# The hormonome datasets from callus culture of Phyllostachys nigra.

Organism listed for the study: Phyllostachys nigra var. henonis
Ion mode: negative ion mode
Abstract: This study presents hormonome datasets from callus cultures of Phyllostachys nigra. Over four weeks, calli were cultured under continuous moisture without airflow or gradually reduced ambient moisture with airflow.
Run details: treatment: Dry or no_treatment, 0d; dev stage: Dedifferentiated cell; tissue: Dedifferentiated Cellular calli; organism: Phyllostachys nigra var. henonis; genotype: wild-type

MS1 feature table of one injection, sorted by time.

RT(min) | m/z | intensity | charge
14.39 | 269.017 | 2.2e3 | -
14.41 | 269.067 | 3.1e3 | -
14.41 | 269.130 | 2.0e3 | -
14.41 | 269.006 | 1.2e3 | -
14.45 | 263.006 | 2.7e4 | -
14.45 | 268.999 | 2.2e3 | -
14.45 | 269.059 | 1.8e3 | -
14.45 | 263.140 | 5.6e3 | -
14.46 | 269.249 | 1.2e3 | -
14.47 | 263.041 | 1.5e3 | -
14.48 | 269.123 | 3.1e3 | -
14.55 | 214.072 | 1.3e3 | -
14.56 | 214.003 | 1.8e3 | -
14.59 | 209.155 | 1.3e3 | -
14.60 | 209.101 | 1.5e3 | -
14.63 | 214.117 | 2.6e5 | -
14.66 | 209.077 | 2.6e3 | -
14.69 | 208.985 | 1.6e3 | -
14.70 | 214.145 | 4.2e6 | -
14.72 | 209.082 | 3.6e4 | -
14.76 | 209.009 | 3.4e3 | -
14.81 | 214.063 | 1.7e3 | -
14.88 | 214.072 | 1.2e3 | -
14.92 | 209.101 | 6.2e4 | -
14.96 | 214.109 | 8.5e4 | -
14.99 | 208.940 | 2.8e3 | -
15.00 | 209.013 | 1.2e3 | -
15.01 | 214.039 | 1.4e3 | -
15.02 | 209.155 | 1.1e3 | -
15.04 | 209.057 | 1.1e3 | -
15.11 | 209.082 | 2.8e4 | -
15.14 | 209.005 | 6.1e3 | -
15.14 | 208.985 | 1.9e3 | -
15.16 | 209.056 | 1.3e3 | -
15.17 | 214.117 | 8.7e4 | -
15.20 | 214.149 | 3.7e5 | -
15.23 | 214.139 | 5.0e3 | -
15.24 | 209.119 | 7.1e6 | -
15.28 | 209.094 | 8.7e3 | -
15.29 | 209.005 | 7.8e3 | -
15.29 | 214.072 | 1.3e3 | -
15.31 | 209.067 | 9.5e3 | -
15.35 | 214.146 | 1.0e4 | -
15.36 | 209.056 | 1.3e3 | -
15.39 | 209.102 | 1.2e3 | -
15.40 | 214.080 | 1.2e3 | -
15.44 | 214.150 | 1.1e4 | -
15.44 | 209.046 | 9.4e3 | -
15.46 | 214.036 | 9.3e2 | -
15.48 | 209.108 | 1.1e3 | -
15.50 | 209.013 | 1.5e3 | -
15.53 | 209.155 | 1.4e3 | -
15.57 | 214.091 | 1.1e3 | -
15.62 | 214.150 | 3.8e3 | -
15.63 | 214.072 | 8.8e2 | -
15.63 | 209.059 | 4.3e3 | -
15.68 | 209.014 | 1.3e3 | -
15.69 | 214.154 | 1.9e3 | -
15.74 | 209.082 | 1.4e4 | -
15.75 | 208.985 | 1.8e3 | -
15.75 | 214.072 | 9.3e2 | -
15.81 | 209.155 | 1.3e3 | -
15.83 | 209.013 | 1.6e3 | -
15.85 | 209.057 | 1.4e3 | -
15.86 | 209.155 | 9.6e2 | -
15.91 | 214.036 | 8.2e2 | -
15.93 | 209.101 | 5.1e4 | -
16.00 | 214.182 | 1.1e3 | -
16.00 | 209.014 | 9.7e2 | -
16.00 | 209.021 | 7.7e2 | -
16.05 | 209.057 | 1.6e3 | -
16.05 | 208.985 | 1.6e3 | -
16.06 | 214.153 | 1.4e3 | -
16.07 | 214.072 | 1.0e3 | -
16.09 | 209.155 | 1.4e3 | -
16.10 | 214.080 | 9.2e2 | -
16.12 | 209.072 | 1.4e4 | -
16.15 | 209.082 | 3.3e5 | -
16.15 | 214.036 | 1.2e3 | -
16.15 | 209.101 | 9.9e4 | -
16.16 | 214.072 | 7.3e2 | -
16.24 | 214.153 | 3.2e3 | -
16.24 | 209.013 | 1.6e3 | -
16.29 | 214.003 | 2.3e3 | -
16.31 | 214.063 | 2.1e3 | -
16.34 | 209.013 | 1.5e3 | -
16.36 | 209.155 | 2.2e3 | -
16.37 | 214.072 | 1.3e3 | -
16.42 | 209.101 | 8.2e2 | -
16.43 | 214.072 | 9.9e2 | -
16.43 | 214.036 | 9.4e2 | -
16.45 | 208.985 | 1.6e3 | -
16.47 | 214.145 | 3.4e5 | -
16.50 | 209.014 | 9.8e2 | -
16.60 | 209.021 | 1.1e3 | -
16.61 | 214.081 | 9.3e2 | -
16.70 | 209.057 | 2.3e3 | -
16.70 | 214.153 | 3.5e3 | -
16.71 | 214.063 | 2.0e3 | -
16.72 | 209.021 | 9.7e2 | -
16.77 | 209.014 | 1.3e3 | -
16.78 | 214.003 | 2.0e3 | -
16.82 | 209.155 | 2.6e3 | -
16.85 | 208.940 | 3.9e3 | -
16.85 | 209.101 | 1.2e3 | -
16.87 | 214.072 | 1.1e3 | -
16.91 | 209.013 | 1.3e3 | -
16.92 | 208.985 | 1.7e3 | -
16.96 | 214.063 | 1.9e3 | -
16.96 | 214.081 | 1.1e3 | -
16.98 | 209.021 | 1.1e3 | -
17.04 | 330.984 | 1.3e3 | -
17.04 | 333.219 | 2.3e3 | -
17.05 | 333.182 | 9.6e3 | -
17.06 | 331.072 | 4.8e3 | -
17.06 | 333.120 | 3.8e3 | -
17.08 | 333.111 | 3.4e3 | -
17.08 | 331.104 | 5.3e3 | -
17.09 | 331.204 | 3.1e3 | -
17.11 | 331.187 | 2.2e3 | -
17.12 | 333.147 | 5.9e3 | -
17.12 | 333.023 | 1.8e3 | -
17.13 | 333.219 | 1.8e3 | -
17.15 | 331.177 | 5.8e4 | -
17.15 | 333.208 | 3.1e3 | -
17.21 | 331.141 | 7.9e3 | -
17.24 | 333.171 | 1.7e4 | -
17.26 | 331.119 | 1.1e4 | -
17.27 | 331.249 | 6.9e4 | -
17.29 | 333.229 | 2.9e3 | -
17.29 | 331.046 | 6.0e3 | -
17.30 | 333.219 | 2.4e3 | -
17.30 | 331.131 | 2.8e3 | -
17.34 | 333.135 | 1.1e4 | -
17.34 | 333.023 | 1.9e3 | -
17.39 | 333.192 | 9.2e4 | -
17.44 | 331.000 | 1.3e4 | -
17.48 | 331.214 | 1.0e5 | -
17.48 | 333.031 | 7.3e3 | -
17.48 | 333.219 | 2.4e3 | -
17.48 | 333.111 | 1.6e3 | -
17.51 | 333.245 | 5.4e4 | -
17.51 | 333.022 | 1.5e3 | -
17.52 | 331.240 | 6.7e6 | -
17.57 | 333.192 | 2.4e5 | -
17.57 | 331.156 | 8.5e3 | -
17.59 | 331.167 | 4.6e3 | -
17.61 | 331.120 | 3.6e3 | -
17.65 | 331.132 | 1.9e3 | -
17.69 | 333.245 | 2.9e4 | -
17.69 | 333.023 | 2.1e3 | -
17.70 | 331.240 | 3.4e6 | -
17.73 | 333.156 | 4.9e3 | -
17.74 | 331.167 | 6.9e3 | -
17.75 | 333.182 | 2.9e3 | -
17.78 | 333.229 | 2.3e3 | -
17.80 | 333.111 | 2.4e3 | -
17.83 | 331.223 | 5.8e3 | -
17.83 | 331.083 | 1.5e3 | -
17.84 | 333.022 | 2.5e3 | -
17.85 | 331.260 | 1.0e4 | -
17.86 | 331.256 | 7.6e3 | -
17.88 | 331.132 | 2.4e3 | -
17.89 | 333.219 | 2.6e3 | -
17.91 | 331.177 | 1.0e5 | -
17.92 | 333.111 | 2.1e3 | -
17.94 | 331.070 | 3.4e3 | -
18.01 | 331.249 | 5.6e4 | -
18.01 | 333.168 | 2.2e6 | -
18.08 | 333.228 | 3.0e3 | -
18.13 | 330.983 | 1.6e3 | -
18.15 | 333.022 | 2.7e3 | -
18.18 | 333.219 | 2.2e3 | -
18.19 | 333.062 | 2.4e3 | -
18.19 | 333.207 | 1.6e3 | -
18.20 | 331.249 | 3.0e5 | -
18.20 | 333.255 | 7.9e3 | -
18.24 | 330.984 | 1.7e3 | -
18.26 | 333.192 | 6.9e4 | -
18.27 | 331.177 | 7.9e4 | -
18.29 | 333.075 | 3.1e3 | -
18.29 | 333.050 | 2.0e3 | -
18.30 | 331.131 | 1.5e3 | -
18.30 | 333.183 | 1.9e3 | -
18.32 | 331.118 | 5.6e3 | -
18.33 | 333.156 | 5.3e3 | -
18.33 | 331.000 | 1.5e4 | -
18.34 | 333.208 | 1.8e3 | -
18.37 | 331.155 | 1.6e4 | -
18.37 | 331.203 | 8.4e3 | -
18.38 | 333.219 | 1.3e3 | -
18.40 | 333.023 | 2.3e3 | -
18.41 | 333.229 | 5.0e3 | -
18.44 | 331.192 | 2.3e3 | -
18.44 | 331.131 | 1.8e3 | -
18.45 | 331.167 | 3.0e3 | -
18.47 | 330.984 | 1.5e3 | -
18.48 | 333.147 | 2.6e3 | -
18.53 | 322.151 | 1.6e3 | -
18.55 | 328.158 | 2.3e3 | -
